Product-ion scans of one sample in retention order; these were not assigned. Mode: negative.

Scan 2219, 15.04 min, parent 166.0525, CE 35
mz,intensity
60.9913,2
68.9940,10
79.9555,37
80.9634,3
122.9656,5
140.9760,3
166.0523,100

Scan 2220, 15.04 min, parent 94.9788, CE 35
mz,intensity
76.9682,100
94.9788,80

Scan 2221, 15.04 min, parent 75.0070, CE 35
mz,intensity
52.2467,2
60.0653,2
67.1951,2
69.3438,2
71.1622,2
72.9917,3
75.0070,100

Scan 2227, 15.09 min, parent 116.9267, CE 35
mz,intensity
59.0122,2
59.9374,1
60.9914,16
72.9679,7
73.0277,13
74.9918,2
99.0067,1
99.9239,18
116.9266,100

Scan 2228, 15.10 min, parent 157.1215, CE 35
mz,intensity
74.9920,12
78.9573,4
90.9695,100
113.0587,6
157.1215,93

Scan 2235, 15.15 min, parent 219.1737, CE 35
mz,intensity
78.9572,1
219.1738,100

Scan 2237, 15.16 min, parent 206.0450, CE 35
mz,intensity
56.9942,4
74.9921,11
79.9556,6
140.9640,5
166.0525,100
188.9378,5

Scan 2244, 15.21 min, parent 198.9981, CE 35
mz,intensity
58.9923,22
68.9940,27
78.9573,7
128.9950,100
146.9856,15
154.9574,8
172.9747,4

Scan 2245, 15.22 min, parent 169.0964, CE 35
mz,intensity
71.0124,8
78.9572,5
125.0957,17
142.1225,9
150.9355,6
169.0964,100

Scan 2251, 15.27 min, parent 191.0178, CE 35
mz,intensity
57.0329,7
85.0278,24
87.0070,79
90.9694,7
111.0071,100
129.0175,13
139.8462,7
164.9374,11
168.9587,7

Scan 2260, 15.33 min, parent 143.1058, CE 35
mz,intensity
76.9896,28
78.9984,6
83.0487,4
99.9240,67
108.0091,3
143.1057,100

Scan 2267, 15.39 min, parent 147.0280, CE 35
mz,intensity
78.9575,37
87.0069,49
101.8686,32
120.0653,36
147.0282,100

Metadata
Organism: Mus musculus
Mass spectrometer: Thermo Q Exactive Orbitrap
Preparation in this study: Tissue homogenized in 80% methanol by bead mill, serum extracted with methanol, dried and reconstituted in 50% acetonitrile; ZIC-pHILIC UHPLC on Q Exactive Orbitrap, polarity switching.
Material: fetal brain
Treatment: 13C-glucose infusion of dam for 3 hours
Genotype: wild type dam
Time: embryonic day 12
Health: normal pregnancy (euglycemic)
Dataset: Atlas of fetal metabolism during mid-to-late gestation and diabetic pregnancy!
